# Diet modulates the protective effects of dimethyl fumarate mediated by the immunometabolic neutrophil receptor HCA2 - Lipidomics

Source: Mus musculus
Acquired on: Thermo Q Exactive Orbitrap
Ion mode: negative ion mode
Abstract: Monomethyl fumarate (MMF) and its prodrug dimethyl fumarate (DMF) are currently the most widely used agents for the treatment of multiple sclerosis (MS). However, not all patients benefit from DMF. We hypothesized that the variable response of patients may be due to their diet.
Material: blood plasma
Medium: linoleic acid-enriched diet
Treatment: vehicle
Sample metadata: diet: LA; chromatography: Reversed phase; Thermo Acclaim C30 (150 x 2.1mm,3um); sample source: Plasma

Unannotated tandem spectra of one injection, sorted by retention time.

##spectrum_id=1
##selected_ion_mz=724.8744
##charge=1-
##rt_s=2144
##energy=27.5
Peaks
* 51.066 -> 39
* 91.973 -> 55
* 91.978 -> 100
* 112.987 -> 90
* 125.983 -> 46
* 248.960 -> 95
* 262.224 -> 47
//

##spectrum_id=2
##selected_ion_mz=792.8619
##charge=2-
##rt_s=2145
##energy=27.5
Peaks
* 112.987 -> 75
* 115.803 -> 29
* 123.400 -> 30
* 127.953 -> 31
* 147.482 -> 26
* 149.477 -> 31
* 150.657 -> 35
* 180.974 -> 34
* 248.961 -> 84
* 316.948 -> 100
* 356.246 -> 57
* 412.485 -> 39
* 1207.618 -> 82
//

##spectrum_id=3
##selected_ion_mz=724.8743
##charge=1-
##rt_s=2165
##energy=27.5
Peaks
* 65.904 -> 62
* 82.997 -> 48
* 91.972 -> 48
* 91.977 -> 100
* 112.987 -> 99
* 174.208 -> 49
* 236.130 -> 57
* 248.959 -> 83
//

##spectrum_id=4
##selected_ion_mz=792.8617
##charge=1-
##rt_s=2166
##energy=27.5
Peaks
* 91.977 -> 100
* 112.988 -> 72
* 134.058 -> 40
* 177.784 -> 36
* 180.974 -> 41
* 186.803 -> 36
* 248.962 -> 66
* 348.353 -> 41
* 430.969 -> 43
* 465.976 -> 39
* 747.207 -> 41
* 747.433 -> 39
//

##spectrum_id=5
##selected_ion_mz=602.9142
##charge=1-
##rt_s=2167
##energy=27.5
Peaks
* 63.017 -> 28
* 91.975 -> 100
* 112.986 -> 41
* 230.925 -> 35
* 298.156 -> 37
* 299.167 -> 34
* 553.323 -> 34
//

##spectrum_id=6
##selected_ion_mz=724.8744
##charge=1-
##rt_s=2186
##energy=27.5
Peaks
* 81.041 -> 26
* 81.972 -> 26
* 91.974 -> 100
* 91.979 -> 28
* 103.982 -> 24
* 112.987 -> 88
* 248.961 -> 49
* 268.932 -> 27
* 283.335 -> 27
//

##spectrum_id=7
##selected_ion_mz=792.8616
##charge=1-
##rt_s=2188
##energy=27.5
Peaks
* 59.986 -> 30
* 91.972 -> 67
* 91.977 -> 76
* 112.987 -> 63
* 248.961 -> 100
* 293.882 -> 39
* 343.297 -> 35
* 368.768 -> 36
//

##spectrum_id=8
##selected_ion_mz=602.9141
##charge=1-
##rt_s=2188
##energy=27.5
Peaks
* 91.973 -> 87
* 91.978 -> 100
* 92.000 -> 46
* 112.987 -> 77
* 217.094 -> 43
* 462.237 -> 59
* 502.329 -> 46
//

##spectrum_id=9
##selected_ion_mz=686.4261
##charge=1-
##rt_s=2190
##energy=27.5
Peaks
* 91.973 -> 76
* 91.978 -> 55
* 553.453 -> 92
* 597.442 -> 100
* 641.430 -> 52
* 680.179 -> 41
//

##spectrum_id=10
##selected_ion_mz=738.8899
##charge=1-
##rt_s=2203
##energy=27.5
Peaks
* 91.977 -> 100
* 94.981 -> 28
* 112.987 -> 45
* 122.080 -> 29
* 143.948 -> 28
* 261.080 -> 31
* 349.376 -> 34
//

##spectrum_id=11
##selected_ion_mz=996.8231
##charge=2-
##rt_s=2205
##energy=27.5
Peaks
* 167.311 -> 6
* 177.896 -> 7
* 180.974 -> 14
* 194.267 -> 6
* 248.961 -> 94
* 316.948 -> 100
* 384.934 -> 50
* 452.924 -> 34
* 469.235 -> 10
* 520.910 -> 18
* 766.072 -> 8
* 793.790 -> 9
* 1515.204 -> 11
//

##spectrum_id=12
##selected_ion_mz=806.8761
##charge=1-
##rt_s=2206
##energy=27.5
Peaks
* 91.971 -> 62
* 91.978 -> 100
* 110.084 -> 29
* 112.987 -> 87
* 248.960 -> 48
* 351.075 -> 38
* 689.202 -> 40
* 761.214 -> 45
* 788.998 -> 39
//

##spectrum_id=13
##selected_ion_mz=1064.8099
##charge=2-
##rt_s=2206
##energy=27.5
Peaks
* 180.974 -> 17
* 248.961 -> 86
* 316.948 -> 100
* 346.497 -> 10
* 384.936 -> 66
* 411.412 -> 11
* 452.923 -> 39
* 520.910 -> 16
* 588.898 -> 16
* 649.754 -> 11
* 687.648 -> 12
* 734.659 -> 13
* 1086.952 -> 15
* 1395.332 -> 14
//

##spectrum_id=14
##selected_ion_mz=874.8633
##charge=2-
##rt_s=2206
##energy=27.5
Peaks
* 138.039 -> 14
* 144.353 -> 13
* 154.624 -> 16
* 203.039 -> 21
* 208.135 -> 16
* 218.210 -> 18
* 228.452 -> 17
* 248.960 -> 100
* 262.977 -> 28
* 316.947 -> 70
* 330.964 -> 33
* 372.987 -> 22
* 444.643 -> 21
* 495.459 -> 23
* 564.959 -> 22
* 616.254 -> 24
* 623.816 -> 24
* 644.009 -> 23
* 718.725 -> 27
* 966.223 -> 30
* 1301.193 -> 27
* 1333.890 -> 28
//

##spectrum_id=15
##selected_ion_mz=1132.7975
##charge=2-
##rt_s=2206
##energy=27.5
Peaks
* 166.062 -> 16
* 180.974 -> 13
* 206.068 -> 11
* 248.940 -> 18
* 248.960 -> 91
* 274.815 -> 15
* 280.486 -> 19
* 308.761 -> 15
* 316.948 -> 100
* 370.042 -> 16
* 384.938 -> 56
* 389.786 -> 18
* 423.417 -> 16
* 452.925 -> 40
* 520.910 -> 28
* 532.161 -> 18
* 588.895 -> 25
* 866.501 -> 20
* 1229.051 -> 25
* 1365.597 -> 21
* 1435.719 -> 27
//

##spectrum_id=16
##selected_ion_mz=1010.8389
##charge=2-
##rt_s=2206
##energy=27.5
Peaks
* 140.366 -> 13
* 141.973 -> 13
* 144.550 -> 13
* 146.346 -> 11
* 161.736 -> 13
* 162.292 -> 15
* 180.975 -> 20
* 195.767 -> 19
* 248.961 -> 82
* 262.978 -> 19
* 316.949 -> 100
* 329.154 -> 19
* 330.965 -> 26
* 355.452 -> 18
* 384.938 -> 43
* 408.907 -> 23
* 452.926 -> 32
* 466.941 -> 29
* 961.412 -> 22
* 1448.699 -> 25
* 1828.217 -> 30
//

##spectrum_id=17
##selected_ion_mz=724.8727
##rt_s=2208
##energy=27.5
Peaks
* 91.976 -> 100
* 112.987 -> 63
* 158.965 -> 27
* 168.942 -> 27
* 300.012 -> 33
//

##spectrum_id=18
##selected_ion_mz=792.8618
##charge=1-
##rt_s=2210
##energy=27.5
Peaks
* 65.971 -> 78
* 67.918 -> 75
* 77.882 -> 71
* 91.973 -> 100
* 126.027 -> 69
* 738.400 -> 98
//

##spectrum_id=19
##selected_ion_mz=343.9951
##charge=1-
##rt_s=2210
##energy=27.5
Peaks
* 62.036 -> 26
* 91.973 -> 51
* 199.240 -> 38
* 232.752 -> 31
* 256.015 -> 54
* 300.006 -> 100
* 343.996 -> 97
//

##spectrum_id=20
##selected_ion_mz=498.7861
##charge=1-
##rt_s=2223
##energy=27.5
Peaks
* 51.593 -> 26
* 53.356 -> 28
* 62.873 -> 29
* 68.177 -> 41
* 91.977 -> 100
* 122.356 -> 38
* 135.594 -> 37
* 211.172 -> 33
//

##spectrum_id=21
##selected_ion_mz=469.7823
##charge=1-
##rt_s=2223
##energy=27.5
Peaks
* 62.952 -> 55
* 69.055 -> 49
* 91.973 -> 100
* 159.176 -> 65
* 297.065 -> 73
//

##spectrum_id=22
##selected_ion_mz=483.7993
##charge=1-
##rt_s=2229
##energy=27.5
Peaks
* 69.977 -> 35
* 87.039 -> 37
* 87.092 -> 40
* 91.975 -> 100
* 170.215 -> 41
* 400.004 -> 43
//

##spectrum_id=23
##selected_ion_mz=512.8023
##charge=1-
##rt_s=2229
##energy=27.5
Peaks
* 88.252 -> 44
* 91.977 -> 100
* 96.377 -> 46
* 124.497 -> 40
* 220.421 -> 53
* 220.442 -> 45
* 325.917 -> 48
//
